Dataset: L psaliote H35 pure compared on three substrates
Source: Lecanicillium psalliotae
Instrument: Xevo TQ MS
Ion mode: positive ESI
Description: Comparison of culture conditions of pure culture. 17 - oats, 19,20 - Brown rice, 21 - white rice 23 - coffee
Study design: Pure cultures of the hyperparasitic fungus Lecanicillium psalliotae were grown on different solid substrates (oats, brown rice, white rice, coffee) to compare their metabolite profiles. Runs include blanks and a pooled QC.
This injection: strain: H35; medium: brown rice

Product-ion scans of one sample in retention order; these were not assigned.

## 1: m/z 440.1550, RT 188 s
109.0634 132
119.0404 130
135.0426 391
136.0623 159
140.0715 246
166.0519 306
180.0624 180
193.0475 143
217.0596 132
223.0343 294
256.0988 208
260.1053 194
262.1347 312
266.0885 718
274.1066 238
280.1152 136
282.1086 163
283.0935 367
286.1099 211
296.0932 216
310.0908 999
310.1538 131
311.0999 145
323.1188 846
327.1209 461
328.1130 576
341.0990 277
341.1259 460
378.1643 163
398.1825 183
407.2106 144
422.1254 140
422.1540 222
423.1600 171
423.1924 191
423.2134 143

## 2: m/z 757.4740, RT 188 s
83.0530 184
86.0947 472
109.0644 191
147.0418 162
166.0576 314
172.0437 173
180.0123 227
184.0742 247
184.1647 216
185.1621 343
188.0616 178
188.0745 290
205.0898 443
241.0664 162
248.0948 371
248.1489 245
268.0817 220
292.1144 999
298.1048 307
304.1779 219
311.1566 231
333.0865 166
384.0866 177
431.0916 177
461.2033 213
499.2823 260
503.0991 191
530.1109 192
530.1902 296
541.1172 166
554.0959 202
574.2583 418
601.1926 173
638.0408 375
710.3069 173
724.2467 278

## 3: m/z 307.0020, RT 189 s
81.0342 423
102.0547 508
120.0818 434
135.0425 793
162.0579 605
165.0128 658
184.0078 417
189.0685 508
193.0485 612
194.0864 477
203.1378 531
215.0695 605
217.0770 439
223.0926 417
223.9641 608
241.0754 531
246.1145 745
249.0844 999
250.1044 564
264.0612 410
265.1371 445
278.0953 567
279.0690 793
280.1423 716
282.0715 616
288.1220 461
290.0630 604
290.1082 439
290.1421 553
291.0870 716
292.0875 442
292.1136 542
292.1258 451
293.0404 691

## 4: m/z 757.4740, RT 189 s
86.0913 87
109.0292 168
124.0391 210
125.0211 72
144.0536 101
144.0751 132
154.0858 100
162.0550 999
163.0576 170
171.1472 110
184.0801 105
188.0697 99
190.0492 197
208.1738 124
239.0597 117
248.0875 100
252.0668 123
268.0816 373
269.0864 82
279.1835 100
316.0795 117
322.0286 78
420.1184 72
432.1735 88
432.2983 77
449.1754 72
474.1583 291
479.1118 74
489.0576 92
524.2589 87
601.1945 134
605.0773 117
607.2394 82
660.2338 86
661.2318 137
742.1672 79

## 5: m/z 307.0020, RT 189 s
120.0782 406
134.0595 424
136.0615 657
136.0764 550
147.0963 388
167.0279 399
168.1361 471
193.0489 589
211.0616 384
213.1089 379
249.0362 542
249.0819 466
251.0538 561
262.0992 450
264.0709 645
267.0306 410
267.0916 796
267.1094 486
268.0594 472
270.0357 527
274.0532 481
279.0580 474
282.0855 475
288.1219 409
289.0369 701
289.0823 427
290.0938 999
290.1111 583
292.0974 657
292.1211 613
292.1505 611

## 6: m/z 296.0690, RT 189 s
278.1024 999
279.1057 155

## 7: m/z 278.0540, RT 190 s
120.0826 142
136.0731 92
147.0412 44
154.0871 75
166.0475 49
167.0842 64
169.0969 85
171.1114 74
176.0767 54
189.0385 66
191.0654 89
194.0073 53
201.0455 999
202.0488 164
207.9996 65
216.1145 46
222.0788 143
234.1132 42
235.9930 51
236.0128 45
247.1058 76
249.0275 45
250.1406 58
251.0560 68
260.0922 259
261.0777 52
262.1099 103
262.1407 86
263.0984 47
263.1355 59
278.0510 81

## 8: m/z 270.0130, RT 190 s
95.0739 333
109.0657 352
132.0383 130
135.0417 194
149.0612 206
159.0411 132
164.0696 172
166.0490 934
166.1213 199
186.0394 434
193.0465 155
198.0751 164
198.0976 144
201.0944 209
203.0707 130
224.0597 142
225.0885 134
225.1056 213
228.0597 173
228.0980 139
231.1062 223
232.0925 287
234.0196 197
242.0669 999
242.0817 157
242.1173 266
243.0714 230
244.0604 201
244.1300 172
245.1245 153
246.1130 310
253.0629 146
255.0562 138
255.0699 165
256.0633 146
256.0903 314

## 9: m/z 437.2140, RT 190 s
206.0801 65
264.1228 197
280.1188 51
292.1180 279
293.1200 45
347.1585 59
405.2021 999
406.2050 215

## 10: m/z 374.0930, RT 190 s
86.0969 65
119.0477 51
166.0590 46
198.0654 57
213.0928 94
215.1369 43
222.0724 44
223.0910 48
239.0729 53
243.0862 999
244.0830 115
244.0955 100
273.0915 48
284.0901 47
285.0967 63
286.1069 51
294.1360 56
296.0932 193
301.1116 49
310.2103 114
312.0900 106
314.1057 45
327.0963 64
328.1211 112
331.1322 52
338.1050 50
345.1017 44
345.1175 65
345.1335 43
356.1114 106
357.1184 469
358.0948 57
358.1165 95
358.1324 182
359.1238 44
360.1756 48

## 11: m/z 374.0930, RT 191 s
177.0563 101
185.1647 76
191.0696 83
192.0675 75
197.1286 100
215.0332 79
215.1356 139
241.0488 74
243.0884 999
244.0693 91
244.0873 89
246.0717 95
263.0516 83
275.1275 126
284.0329 137
284.0901 160
285.1013 122
287.0921 78
294.1349 100
296.0939 93
310.1140 75
313.1127 119
314.1060 141
316.1050 89
325.1099 131
328.1144 96
329.1703 116
331.1025 93
335.1472 77
340.1174 76
345.1318 115
355.1664 99
355.1880 86
356.1153 149
357.1193 541
360.1490 93

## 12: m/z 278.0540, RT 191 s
120.0749 34
135.0296 282
136.0614 117
137.0548 38
147.0545 36
154.0827 34
174.0921 65
177.0634 37
190.0852 54
191.0661 60
195.0293 43
201.0454 505
202.0856 46
205.0652 95
205.0774 35
218.1031 489
219.1035 99
220.0690 60
220.0964 40
226.0729 42
231.0455 39
232.0925 93
234.1105 180
235.1184 51
245.0939 90
246.0755 721
246.0970 999
247.0810 148
247.0997 180
261.0763 60
261.0977 48
262.0857 84
264.0876 40
272.8461 37

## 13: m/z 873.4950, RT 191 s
86.0969 751
87.1021 184
128.1045 83
140.0661 136
166.0827 89
171.1094 111
171.1486 96
173.1263 999
174.1228 80
185.1351 118
187.1381 116
189.1188 102
197.1209 79
201.1212 687
202.1198 106
248.0957 116
274.1142 113
279.1710 226
280.1678 101
301.1095 137
374.0679 210
375.0549 87
412.0376 119
466.2287 97
484.0830 104
549.2321 99
550.1853 118
550.2315 158
567.2469 296
567.2748 95
568.2529 201
638.1434 113
656.1569 283
657.3699 82
743.2710 97
855.3179 111

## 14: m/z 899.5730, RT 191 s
86.0970 999
87.0940 79
120.0855 182
137.0499 195
140.0704 127
157.1275 101
173.1265 432
187.1527 106
188.0350 205
188.0713 84
188.1444 95
199.1792 389
200.1516 117
201.1228 106
213.1489 106
227.1765 303
229.1572 309
243.1302 163
248.0971 151
262.1042 113
266.0046 128
314.1508 81
321.0682 105
332.2081 135
364.1747 138
393.2289 87
440.1904 178
441.1667 114
487.1039 87
512.1449 109
516.1888 109
517.1430 174
549.1252 81
558.0997 78
560.1056 125
781.2426 89

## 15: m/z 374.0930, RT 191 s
82.0719 175
86.0976 140
125.0556 185
151.0312 156
197.1264 170
215.1419 176
225.0921 178
231.0696 162
242.0341 145
242.1187 185
243.0898 999
247.0803 138
263.0456 153
273.0924 155
286.0896 151
288.0584 153
294.1367 368
296.0882 159
297.0952 147
302.1012 204
312.0837 175
314.0669 250
314.1019 209
315.0960 188
327.1113 203
328.1208 431
332.1296 206
333.1442 187
334.0322 202
336.1462 215
355.1320 200
355.1629 192
356.1150 243
357.0950 193
357.1205 717
359.1751 185

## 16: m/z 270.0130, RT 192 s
135.0446 109
144.0529 110
147.0464 97
155.0449 122
166.0528 318
168.0276 152
185.0507 127
186.0403 124
189.0576 121
203.0309 139
207.0635 206
207.0903 124
209.0715 143
223.1599 193
224.0371 234
227.0336 131
227.0652 180
230.1201 109
232.0942 187
243.0769 109
244.1296 106
245.0833 100
252.1585 188
253.0556 196
253.0949 999
254.0996 152
255.0282 124
255.0599 199
256.0762 139
256.0971 212
257.0171 137
258.0458 122

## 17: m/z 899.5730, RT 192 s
86.0975 999
109.0294 114
132.1030 108
135.0464 106
142.1219 115
157.1353 769
158.1402 127
173.1299 436
183.0555 181
185.1324 154
187.1433 209
199.1804 346
201.1248 115
215.1399 266
229.1539 148
250.0608 103
262.1083 185
279.1701 190
281.1195 103
291.0396 96
306.1093 103
328.2282 106
342.2423 92
357.1202 103
408.1950 133
443.1520 133
445.1494 113
469.1712 110
510.1159 100
551.2250 166
558.0922 110
585.1628 101
594.1159 221
614.1296 99
768.2272 190
881.2700 98

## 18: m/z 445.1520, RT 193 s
100.0210 171
107.0489 73
109.0662 69
124.0368 55
126.0371 148
135.0437 933
136.0458 112
146.0266 423
154.0851 331
172.0419 316
180.0640 63
193.0485 63
210.0585 81
211.0607 83
220.0926 93
238.0523 517
239.0588 59
288.1214 97
296.0557 115
303.1320 58
306.1320 351
313.0843 96
314.0714 73
332.1133 61
334.0918 124
345.1181 56
384.1404 55
391.1169 92
391.1353 251
392.1361 64
409.1409 999
410.1464 267
411.1396 86
427.1517 440
428.1586 133
430.1520 58

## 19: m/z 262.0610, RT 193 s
81.0695 30
83.0478 33
109.0289 103
136.0625 34
138.0532 122
139.0599 41
153.0787 55
154.0856 999
155.0875 104
164.1078 49
166.0884 53
177.0189 41
180.0658 313
181.0683 38
192.1018 43
206.1075 61
216.0997 79
218.0811 35
234.0964 36
234.1142 55
244.0971 118
246.0756 76
248.0920 61

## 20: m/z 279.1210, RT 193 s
69.0652 93
86.0964 122
113.0757 69
120.0802 377
121.0841 111
157.0714 77
167.0327 162
180.0626 67
185.0715 158
185.0964 87
192.0717 77
193.0500 264
195.0198 79
201.0449 999
202.0484 158
204.0476 69
206.1145 69
208.0615 130
218.0826 75
218.1076 162
219.9794 111
232.0585 73
234.1123 69
246.0948 147
248.0902 693
249.0811 85
254.1244 106
255.1310 119
260.0632 88
260.0937 174
262.1011 218
262.1164 68
262.1373 68
266.0959 92

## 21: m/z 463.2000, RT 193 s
113.1008 224
114.0883 182
124.0424 512
135.0428 194
136.0599 205
138.0558 260
150.0518 203
172.0959 973
206.2185 218
229.0588 294
234.0993 190
250.1112 213
274.0970 253
288.1255 201
295.0772 671
308.0706 241
309.0889 200
331.0891 194
332.1097 366
336.1183 220
340.1562 203
348.1846 313
349.1349 186
351.1256 247
353.0743 182
355.2044 186
365.1988 217
402.1813 179
419.1905 200
420.1960 562
430.1272 178
431.1277 212
447.1364 184
448.1263 370
448.1517 249
463.2054 999

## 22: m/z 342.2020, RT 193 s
70.0656 271
83.0874 50
183.1481 43
188.0653 70
229.1542 999
230.1564 173
231.1550 32
281.0903 31
299.0564 39
313.1775 38
324.1455 45
325.1251 56
326.0811 33
326.1474 35

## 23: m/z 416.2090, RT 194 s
84.0813 34
113.0616 35
123.1164 96
145.0493 223
202.1072 999
203.1106 102
228.1234 51
377.1452 60

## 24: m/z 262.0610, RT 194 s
109.0212 35
109.0310 38
117.0658 51
134.0607 49
138.0512 89
139.0589 52
140.0730 34
152.0699 76
153.0767 52
154.0862 999
155.0869 166
162.0553 174
164.0515 35
178.0872 39
180.0653 500
181.0709 39
191.0334 37
192.0359 39
192.0987 65
202.0794 54
203.0335 71
206.0473 73
216.1059 47
219.0951 51
220.0380 50
234.1135 56
244.0539 42
244.0888 49
244.1016 91
245.0422 38
245.0792 38
245.1216 71
246.0746 97
248.0312 566
248.0894 445
249.0339 63

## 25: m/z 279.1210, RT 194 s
120.0789 180
126.0905 86
154.0831 246
157.0763 256
167.0283 91
193.0512 161
195.9661 94
198.0771 78
201.0439 860
202.0530 85
202.0812 71
204.0429 67
204.1060 90
211.0835 89
220.0931 148
222.1082 111
223.0932 83
237.0250 94
237.0664 86
237.1339 68
247.0653 87
248.0908 999
249.0943 153
250.1049 140
251.0494 146
251.0603 98
252.1172 94
254.1304 323
255.1043 69
260.0907 93
262.1047 179
262.1421 407
263.0195 89
268.0004 67

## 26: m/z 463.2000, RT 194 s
109.0267 94
124.0376 356
137.0608 132
140.0704 93
150.0553 91
153.0537 129
154.0851 171
172.0960 999
175.0373 160
184.0603 259
229.0526 92
229.0658 148
249.0709 102
250.0564 136
250.1042 273
262.1064 107
267.0769 142
288.1243 107
295.0745 677
296.0812 111
309.0914 129
332.1030 89
333.0978 115
334.0917 117
335.0887 108
342.1573 141
351.1152 93
352.1452 102
373.1246 91
420.1454 120
420.1960 203
421.2044 111
430.1356 99
448.1234 110
448.1562 173
463.2066 332

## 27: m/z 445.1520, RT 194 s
95.0506 90
100.0201 131
109.0260 140
126.0366 191
135.0442 999
138.0585 98
140.0683 86
146.0238 91
154.0862 202
160.0420 157
186.0577 278
220.0972 103
224.0757 100
238.0518 158
248.1211 82
252.0692 313
253.0627 163
259.1012 95
272.0773 117
292.1173 360
304.1106 87
316.1883 97
329.0398 89
332.1099 268
333.1057 93
334.0978 149
345.1130 88
391.1460 90
392.1420 112
409.1423 720
410.1454 225
427.1469 625
427.1664 345
428.1696 161
429.1541 96
430.1293 108

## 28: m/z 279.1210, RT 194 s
126.0920 127
136.0647 110
167.0338 93
168.0719 117
194.1168 164
195.0801 116
195.9704 117
201.0461 999
202.0506 309
222.1095 106
223.0587 91
223.0837 127
232.0958 88
233.0363 152
236.1255 137
236.1668 108
238.0971 88
239.0799 101
245.0683 163
248.0927 642
249.0957 108
250.1099 200
251.0520 122
252.1141 119
252.1364 126
254.1747 116
260.1005 88
262.1056 165
262.1454 410
263.1242 114
263.1452 121
264.1605 128

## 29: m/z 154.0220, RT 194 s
68.9973 62
79.0519 245
81.0688 417
83.0120 58
83.0820 99
90.0409 38
93.0517 36
94.0408 111
109.0632 291
112.0360 56
115.0565 58
116.0508 118
126.0950 58
127.0506 100
127.0604 63
128.0472 37
128.0730 43
129.0681 163
130.0710 146
135.0312 56
135.0538 39
136.0375 323
136.0768 87
137.0225 555
137.0501 191
137.0618 53
138.0160 443
138.0547 182
139.0631 999
140.0390 45
140.0546 116
140.0685 124
142.0747 113
143.0246 43
152.0384 43
152.0637 50

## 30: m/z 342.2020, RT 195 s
70.0631 221
70.0692 83
137.1591 38
152.0721 46
157.0869 49
183.1487 135
205.0477 99
205.0574 33
211.1405 41
229.1526 999
230.1584 159
233.0455 30
245.1011 32
255.0620 32
255.1241 32
282.1177 58
300.1125 51
300.1299 40
302.9985 32
304.1092 75
311.1402 46
324.0963 75
324.1217 52
325.1255 43
326.0921 40
327.0532 46

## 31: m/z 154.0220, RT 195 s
67.0789 238
81.0673 101
85.0688 140
98.0562 106
109.0491 119
109.0635 246
109.0792 119
112.0415 153
114.0502 235
116.0516 179
118.0282 140
119.0376 93
125.0543 212
127.0514 396
127.0588 125
128.0512 99
129.0721 151
130.0701 98
135.0254 213
135.0336 127
136.0134 234
137.0221 217
138.0179 322
138.0278 307
138.0581 135
139.0651 999
140.0287 93
140.0603 102
143.0463 153
152.0580 140
152.0675 105

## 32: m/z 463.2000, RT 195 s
82.0743 140
124.0319 198
154.0866 372
172.0959 243
184.0590 171
216.0643 238
229.0659 347
229.0853 122
234.0778 156
238.0496 137
261.1294 197
267.0670 149
267.0818 235
287.0675 175
294.0986 150
295.0717 999
301.0742 127
325.0807 155
332.1059 479
348.1030 365
349.1363 179
352.1349 263
358.1905 198
386.1247 189
397.1421 123
406.0893 171
409.1459 140
416.1138 123
433.1976 128
434.1933 224
434.2130 121
445.1613 182
445.2161 167
446.1807 270
448.1489 118
463.2011 948

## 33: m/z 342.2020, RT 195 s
70.0655 200
154.0899 49
225.0940 35
229.1549 999
229.1776 50
230.1614 80
299.0954 38
304.9838 32
305.0379 39
323.0603 31
324.1175 34
327.0688 55

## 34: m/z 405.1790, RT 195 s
119.9574 55
180.0658 52
190.0877 50
206.0822 220
227.0337 87
232.0966 53
234.0769 64
236.1464 175
238.0517 156
239.1039 59
246.1485 51
260.0956 60
264.1228 311
265.1237 71
275.1032 974
276.1003 128
276.1165 87
280.1171 124
292.1161 279
293.1184 53
294.1290 132
307.0956 65
345.1857 83
347.1582 999
348.1629 220
362.1428 63
373.1765 361
377.1977 91
377.2165 79
386.0669 50
387.0736 87
388.2476 54
389.2067 52
391.1929 64

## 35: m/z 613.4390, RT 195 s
84.0797 213
116.1068 999
117.1102 55
123.1183 271
159.0649 91
166.0509 88
180.0656 59
192.0719 45
198.1852 47
202.1050 51
208.0716 64
216.1234 544
217.1267 83
226.1075 46
242.1420 61
274.1045 64
288.1268 71
298.2013 442
299.2088 68
306.1347 75
352.0949 59
376.0953 49
388.0641 75
399.2851 464
400.2869 64
425.1517 53
443.1622 113
443.1852 54
459.1987 46
481.3651 88
482.3831 72
538.3354 148
539.3463 65
580.2634 49
596.2047 72
597.1891 49

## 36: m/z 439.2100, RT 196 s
206.0796 69
207.0830 69
264.1230 63
265.1266 188
266.0851 84
281.1190 35
292.1179 96
293.1208 221
294.1230 46
347.1630 36
348.1581 84
378.2063 68
405.2014 51
406.2045 999
407.2076 291
422.1641 33

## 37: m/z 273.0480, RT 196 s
91.0564 170
109.0656 669
110.0640 104
128.0411 78
148.0802 94
166.0503 999
176.0788 89
177.0542 108
180.0626 105
185.0887 152
204.1008 96
214.0639 586
216.0572 206
217.0861 105
218.1209 76
227.1009 76
228.1071 99
229.0650 149
229.0833 79
229.0961 123
230.0507 105
230.1151 76
231.0638 86
231.0968 75
232.0860 76
232.1004 86
234.0327 117
244.0926 76
245.0665 293
245.1025 122
246.1136 196
255.0754 77
255.0903 122
255.1056 117
256.0855 108
257.0396 162

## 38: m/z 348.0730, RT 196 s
112.1110 92
126.0379 97
158.1160 91
175.0830 94
182.0780 110
185.0692 79
206.0799 86
211.0755 97
228.0662 234
229.0818 109
236.0704 161
241.0448 79
249.0055 80
256.0623 771
257.0692 192
259.0851 101
260.0894 146
261.1003 84
274.1064 73
283.0656 88
284.0558 322
285.1570 72
288.0782 76
303.1198 91
316.0647 319
316.0824 999
316.1033 104
317.0863 170
322.1338 81
330.1297 73
332.1056 278
332.1317 115
333.0916 112
333.1493 105
334.0976 75

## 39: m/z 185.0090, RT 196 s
70.0668 84
111.0086 40
118.0652 35
130.0666 44
131.0830 36
140.0492 70
141.0182 60
144.0799 37
144.0883 31
146.0611 109
147.0637 40
158.0596 54
160.0585 44
160.0741 42
166.0502 999
167.0346 231
167.0586 573
168.0353 37
168.0484 41
171.0821 33
173.0891 64

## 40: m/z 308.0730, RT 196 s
230.0799 72
290.1020 999
291.1059 161
